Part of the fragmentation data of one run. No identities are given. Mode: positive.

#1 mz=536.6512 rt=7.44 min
89.061:3 121.065:4 121.101:4 125.099:4 133.087:5 145.103:3 161.134:2 177.115:3 195.006:3 209.083:3 227.129:4 247.207:4 339.181:3 451.235:5 495.348:4 533.316:11 533.345:12 534.342:13 534.644:15 534.845:3 534.977:9 536.650:100

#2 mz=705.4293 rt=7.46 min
89.062:1 121.065:1 133.086:3 144.078:1 166.091:1 171.104:1 177.114:1 247.208:1 365.139:2 407.209:1 495.259:1 702.419:1 703.433:2 705.428:100

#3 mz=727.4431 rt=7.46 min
89.061:1 121.066:1 125.098:1 133.087:2 144.078:1 165.093:1 166.091:1 177.114:1 227.130:2 247.207:1 291.233:1 407.211:1 724.433:2 725.444:3 727.441:100

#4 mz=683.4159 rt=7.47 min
89.062:1 124.082:1 133.087:2 165.092:1 166.093:1 177.113:1 247.208:1 291.233:1 407.212:1 451.236:1 495.257:1 640.363:1 680.411:2 680.909:1 681.420:3 683.414:100

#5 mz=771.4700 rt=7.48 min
359.298:15 360.301:3 399.290:100 400.294:17 415.256:5 433.264:5 755.538:8 756.538:4 768.460:4 769.467:5 771.467:56

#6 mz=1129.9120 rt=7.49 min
195.140:3 323.276:5 341.287:14 342.290:4 359.298:100 360.301:27 361.304:4

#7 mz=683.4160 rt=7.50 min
89.063:1 125.097:1 133.087:1 165.092:1 166.090:1 177.113:1 209.115:1 247.209:1 291.235:1 407.208:1 451.230:1 497.328:1 635.353:1 680.414:3 681.423:8 683.416:100

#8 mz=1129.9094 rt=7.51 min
195.139:3 323.276:5 341.287:14 342.290:4 359.297:100 360.301:27 361.303:3

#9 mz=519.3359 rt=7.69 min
125.097:3 159.116:2 171.101:3 184.075:8 227.125:4 245.141:3 311.264:4 481.354:5 499.343:2 516.307:3 516.379:3 517.315:20 517.375:77 519.333:100

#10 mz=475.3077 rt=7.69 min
95.087:3 109.102:3 137.096:5 165.092:100 166.095:10 472.297:4 473.293:11 473.348:83 475.308:76

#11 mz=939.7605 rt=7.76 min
339.222:13 341.208:6 345.239:15 357.234:30 358.237:5 375.244:13 639.491:100 640.496:44 641.498:10

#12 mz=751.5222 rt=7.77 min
207.139:1 227.130:1 319.224:1 323.257:1 357.280:3 449.290:1 451.308:1 453.297:2 455.315:1 457.329:1 748.439:2 749.448:8 751.523:100

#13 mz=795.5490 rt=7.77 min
227.129:1 323.258:1 493.316:1 497.320:1 499.336:1 792.456:2 793.475:5 795.550:100

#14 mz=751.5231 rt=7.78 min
323.255:1 357.283:1 455.317:1 748.441:1 749.451:4 751.523:100

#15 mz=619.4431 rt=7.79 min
289.944:1 321.241:2 323.255:1 331.957:2 333.956:1 351.961:1 353.958:1 393.972:4 411.985:1 413.981:2 415.976:2 455.991:3 457.984:1 475.996:4 477.993:8 478.992:1 540.008:19 541.013:1 558.019:6 617.368:2 617.414:2 619.443:100

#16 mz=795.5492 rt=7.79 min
792.463:1 793.471:3 795.548:100

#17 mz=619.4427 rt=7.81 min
125.992:1 289.945:1 290.930:1 291.941:1 321.241:2 331.954:2 351.962:1 353.958:1 393.972:3 395.966:1 413.979:1 415.976:2 455.992:3 457.986:1 475.996:3 477.994:5 540.010:15 541.018:1 558.021:5 617.370:2 617.408:2 619.443:100

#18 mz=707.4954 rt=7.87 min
227.130:1 704.446:1 705.424:3 707.495:100

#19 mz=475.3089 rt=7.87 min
81.072:4 123.117:3 149.097:3 165.092:13 472.301:3 473.256:4 473.289:8 473.347:100 475.307:97

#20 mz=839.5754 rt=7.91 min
321.242:1 343.227:1 373.225:1 412.288:1 414.304:1 485.362:1 519.332:1 537.317:1 538.336:1 539.332:1 540.335:1 541.319:1 543.334:2 544.304:1 545.338:1 546.352:1 547.343:1 835.509:1 836.515:2 836.571:1 837.507:3 839.575:100

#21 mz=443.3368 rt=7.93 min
137.097:1 165.091:15 166.094:1 443.337:100

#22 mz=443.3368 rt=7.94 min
95.088:1 137.098:1 165.091:14 166.096:1 443.337:100

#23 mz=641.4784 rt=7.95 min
89.061:4 125.095:3 133.086:3 227.129:3 343.224:100 344.226:17 345.206:14 346.209:3 638.392:4 639.389:8

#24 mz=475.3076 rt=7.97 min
81.070:3 105.071:3 121.102:3 123.118:5 135.116:3 137.001:8 149.132:4 153.092:2 159.119:2 165.092:6 191.011:4 219.007:26 233.078:2 233.114:3 237.014:2 249.149:3 293.176:3 331.189:3 343.220:4 473.288:8 473.344:18 475.309:100

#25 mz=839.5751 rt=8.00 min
140.068:1 161.136:1 171.100:1 211.096:1 227.127:2 263.191:1 299.260:1 397.276:2 433.313:1 445.239:1 463.308:1 465.301:1 466.341:1 467.311:1 469.328:1 501.264:1 503.259:1 835.487:1 836.487:2 837.490:5 837.524:5 839.574:100

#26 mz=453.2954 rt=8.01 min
85.103:5 95.085:6 109.068:6 123.083:6 133.086:5 133.103:4 135.046:4 135.117:10 147.116:5 163.113:8 179.145:5 201.165:5 227.059:5 227.127:5 227.177:5 248.099:4 305.174:4 413.240:5 419.252:15 450.297:12 451.306:22 453.295:100

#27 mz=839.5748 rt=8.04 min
93.070:2 107.084:2 145.102:2 149.134:2 171.099:2 315.096:2 357.278:10 358.281:5 389.177:3 397.280:2 401.211:2 413.290:3 419.275:3 445.233:45 446.241:9 471.344:2 823.527:2 835.537:2 836.480:3 836.531:4 837.523:12 839.576:100

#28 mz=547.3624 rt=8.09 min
171.102:4 227.128:8 245.139:3 339.296:3 544.334:4 545.361:52 545.404:100 547.363:82

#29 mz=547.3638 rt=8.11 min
227.128:5 544.334:3 545.404:100 547.365:80

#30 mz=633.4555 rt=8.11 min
123.042:2 141.089:2 147.120:2 149.098:1 161.097:2 209.129:2 227.132:3 275.112:2 317.175:6 319.187:2 321.222:2 323.188:2 331.186:2 333.166:2 337.217:2 391.247:1 423.237:2 433.228:1 575.410:4 630.401:7 631.422:19 633.455:100

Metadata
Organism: Homo sapiens
MS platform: maXis
Preparation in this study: C18 reversed-phase UPLC coupled to a Bruker Daltonics maXis Impact QTOF mass spectrometer for untargeted metabolomics.
Method: C18 RP-UPLC, Bruker maXis Impact
Project: ONR Fecal match - ONR Plasma match
